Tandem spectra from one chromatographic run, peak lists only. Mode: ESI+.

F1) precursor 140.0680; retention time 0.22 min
#Ion m/z	rel_int
57.9352	0.05
74.0966	0.24
80.9451	0.07
82.0138	0.19
100.0243	1.00
116.9659	0.33
116.9721	0.23
118.0348	0.37
123.0404	0.03
140.0680	0.36

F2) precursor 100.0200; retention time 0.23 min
#Ion m/z	rel_int
58.9330	0.02
58.9982	0.64
59.9408	0.05
59.9989	0.03
77.0084	0.50
78.0092	0.03
82.0138	1.00
83.0143	0.05
95.0188	0.09

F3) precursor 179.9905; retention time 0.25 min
#Ion m/z	rel_int
133.0343	0.06
138.9637	0.04
156.9746	0.62
157.0345	0.05
157.9752	0.03
161.0294	0.08
161.9796	0.04
170.9901	0.03
174.9851	0.40
179.9905	1.00

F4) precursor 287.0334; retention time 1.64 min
#Ion m/z	rel_int
142.0853	0.04
220.0282	0.16
238.0385	0.22
256.0500	0.05
257.9880	0.05
264.0174	0.93
282.0279	1.00

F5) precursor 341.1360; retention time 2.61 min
#Ion m/z	rel_int
70.0656	0.10
84.0808	0.10
86.0966	0.12
110.0716	0.07
116.0705	0.07
276.1708	0.06
341.1357	1.00

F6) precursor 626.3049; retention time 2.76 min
#Ion m/z	rel_int
272.7421	0.06
464.2532	0.34
506.2610	1.00
507.2620	0.23
547.4094	0.07
556.0313	0.07
626.3040	0.20

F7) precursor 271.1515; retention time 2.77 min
#Ion m/z	rel_int
61.9604	0.06
71.9394	0.06
72.0809	0.08
271.1498	1.00

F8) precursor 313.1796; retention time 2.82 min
#Ion m/z	rel_int
105.0698	0.25
123.0438	0.05
145.1010	0.05
147.1165	0.09
169.1012	0.09
225.1640	0.13
249.1632	0.19
267.1739	0.30
295.1684	0.15
313.1764	1.00

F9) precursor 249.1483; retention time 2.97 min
#Ion m/z	rel_int
105.0696	0.28
107.0856	0.32
145.1009	0.25
163.1117	0.24
185.1320	0.31
189.1270	0.91
203.1429	0.69
221.1532	0.21
231.1380	1.00
249.1468	0.92

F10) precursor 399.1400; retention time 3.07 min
#Ion m/z	rel_int
70.0654	0.61
86.0968	0.32
209.9247	0.33
216.0357	0.27
255.0648	0.32
394.8884	0.33
399.1420	1.00

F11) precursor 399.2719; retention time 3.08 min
#Ion m/z	rel_int
70.0653	0.04
72.0811	0.04
84.0807	0.03
86.0965	0.05
114.1023	0.02
185.0927	0.02
225.1966	0.02
240.1599	0.03
255.0640	0.03
399.2725	1.00

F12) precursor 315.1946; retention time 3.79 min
#Ion m/z	rel_int
107.0490	0.27
123.0439	1.00
133.0645	0.36
147.0803	0.12
149.0596	0.21
175.0752	0.08
193.0860	0.16
269.1896	0.19
297.1839	0.11
315.1981	0.55

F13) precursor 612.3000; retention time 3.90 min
#Ion m/z	rel_int
53.9324	0.06
72.9806	0.06
146.9326	0.07
195.2318	0.06
352.6751	0.07
365.1475	0.13
518.5819	0.09
612.3045	1.00

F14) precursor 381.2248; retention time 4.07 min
#Ion m/z	rel_int
72.0187	0.04
100.9751	0.04
124.0661	0.04
130.8605	0.04
149.1328	0.07
161.2067	0.04
188.1592	0.05
216.0354	0.05
299.1989	0.05
381.2218	1.00

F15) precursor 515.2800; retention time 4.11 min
#Ion m/z	rel_int
133.1027	0.06
145.0287	0.25
168.0762	0.07
177.0544	0.93
178.0582	0.09
302.9652	0.07
308.0053	0.07
330.1140	0.07
497.2700	0.08
515.2735	1.00

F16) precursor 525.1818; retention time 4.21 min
#Ion m/z	rel_int
51.0356	0.03
359.7986	0.04
409.2043	0.16
427.2150	0.70
428.2182	0.08
445.2256	1.00
446.2287	0.15
463.2385	0.06
468.2421	0.04
525.1812	0.18

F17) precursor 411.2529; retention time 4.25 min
#Ion m/z	rel_int
105.0699	0.09
107.0855	0.08
119.0851	0.08
121.1013	0.09
133.1010	0.08
147.1167	0.09
159.1175	0.12
161.1319	0.06
177.0542	0.08
411.2486	1.00

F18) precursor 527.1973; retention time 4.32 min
#Ion m/z	rel_int
315.0486	0.12
331.0810	1.00
332.0840	0.08
393.2090	0.37
411.2205	0.84
429.2312	0.58
447.2412	0.45
491.1813	0.10
509.1849	0.15
527.1987	0.55

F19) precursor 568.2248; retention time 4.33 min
#Ion m/z	rel_int
393.2102	0.26
411.2198	1.00
413.0439	0.06
429.2309	0.64
447.2416	0.59
509.1887	0.08
520.0616	0.06
527.1974	0.98
528.1955	0.12
545.2094	0.12

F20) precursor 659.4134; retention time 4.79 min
#Ion m/z	rel_int
68.9282	0.05
69.0505	0.06
70.0222	0.06
114.9253	0.07
119.1460	0.07
171.1886	0.07
177.0538	0.12
533.6384	0.08
659.4139	1.00

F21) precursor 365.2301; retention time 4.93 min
#Ion m/z	rel_int
81.0700	0.04
95.0857	0.11
109.1012	0.04
126.0525	0.99
163.1489	0.04
187.1485	0.04
240.2319	0.56
262.2137	0.70
307.2716	0.97
365.2296	1.00

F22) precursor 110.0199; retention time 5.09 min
#Ion m/z	rel_int
55.0549	0.03
67.0546	0.15
72.9372	0.04
77.9989	0.15
81.0699	0.04
87.0041	1.00
88.0042	0.09
90.9478	0.03
96.0093	0.10
97.0095	0.04

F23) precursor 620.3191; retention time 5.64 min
#Ion m/z	rel_int
59.9892	0.03
77.9746	0.03
230.0422	1.00
413.2658	0.18
620.3173	0.15

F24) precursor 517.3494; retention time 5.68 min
#Ion m/z	rel_int
184.0726	0.12
190.9585	0.03
302.8676	0.04
322.0606	0.04
338.9010	0.03
341.2910	0.04
517.3459	1.00

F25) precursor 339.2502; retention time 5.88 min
#Ion m/z	rel_int
53.0328	0.05
81.0699	0.11
95.0853	0.08
117.0230	0.05
163.1488	0.06
196.1333	0.06
321.2599	0.09
339.2478	1.00

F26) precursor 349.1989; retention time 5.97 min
#Ion m/z	rel_int
57.9725	0.03
62.9900	0.03
70.0292	0.04
85.8843	0.03
95.0850	0.04
138.9829	0.03
209.7603	0.03
349.1980	1.00

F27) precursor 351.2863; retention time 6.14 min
#Ion m/z	rel_int
81.0697	0.02
86.0962	0.01
93.0697	0.02
95.0849	0.02
106.8539	0.01
109.1005	0.01
119.0851	0.01
133.0992	0.01
351.2866	1.00

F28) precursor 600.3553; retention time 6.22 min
#Ion m/z	rel_int
84.9599	0.05
336.9265	0.03
369.4084	0.04
542.8327	0.03
559.3303	0.22
577.3413	1.00
578.3462	0.15

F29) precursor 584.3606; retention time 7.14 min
#Ion m/z	rel_int
81.0701	0.03
84.9598	0.10
95.0856	0.02
121.0997	0.02
543.3329	0.20
561.3455	1.00
562.3472	0.13
579.3575	0.03

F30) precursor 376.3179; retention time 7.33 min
#Ion m/z	rel_int
166.9654	0.01
196.0105	0.01
335.1658	0.01
376.3184	1.00

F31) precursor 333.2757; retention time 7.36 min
#Ion m/z	rel_int
97.1075	0.03
200.9893	0.03
333.2766	1.00

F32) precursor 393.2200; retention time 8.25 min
#Ion m/z	rel_int
72.9374	0.04
202.2156	0.04
307.1346	0.16
309.1497	0.28
311.1667	0.16
327.1618	0.20
329.1770	1.00
330.1797	0.05
347.1883	0.34

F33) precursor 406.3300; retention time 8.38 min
#Ion m/z	rel_int
121.1011	0.04
159.1168	0.07
177.1636	0.04
187.1487	0.03
201.1635	0.18
203.1794	0.04
215.1795	0.04
360.3236	0.88
361.3265	0.12
406.3286	1.00

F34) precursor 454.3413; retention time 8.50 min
#Ion m/z	rel_int
88.8819	0.02
166.9824	0.02
172.0489	0.16
213.0891	0.03
261.1740	0.02
305.2809	0.10
332.8988	0.02
339.1984	0.02
357.2114	0.03
454.3414	1.00

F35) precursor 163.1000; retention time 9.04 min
#Ion m/z	rel_int
71.9296	0.05
72.9374	0.37
90.9477	0.16
108.9582	0.03
112.9666	0.03
113.9636	1.00
131.9742	0.42
133.9534	0.04
154.9903	0.04
163.0977	0.31

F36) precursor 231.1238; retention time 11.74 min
#Ion m/z	rel_int
107.0604	0.10
148.0866	0.32
149.0711	0.10
149.0820	0.10
150.0665	0.06
150.0777	0.08
189.1151	0.33
190.0972	0.18
191.0931	0.08
231.1224	1.00

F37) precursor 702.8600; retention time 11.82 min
#Ion m/z	rel_int
51.0700	0.04
90.9766	0.54
119.8992	0.04
158.9636	0.50
191.8223	0.05
226.9515	1.00
362.9296	0.11
520.3289	0.06

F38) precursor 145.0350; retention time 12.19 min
#Ion m/z	rel_int
62.9294	0.05
78.9970	0.02
84.9597	0.15
97.0076	0.08
102.9699	0.03
103.9554	0.03
104.0086	0.03
121.9660	0.27
122.0191	1.00
145.0355	0.03

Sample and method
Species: Mus musculus
MS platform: Q Exactive
Sleep: sleep deprivation
Material: stool
Method: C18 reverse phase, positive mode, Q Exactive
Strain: C57BL/6N
Latitude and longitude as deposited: 42.06 N, 87.67 W
Treatment: MV
Extract: methanol-water (1:1)
Time: surgery
Study: ONR Primary - Stool
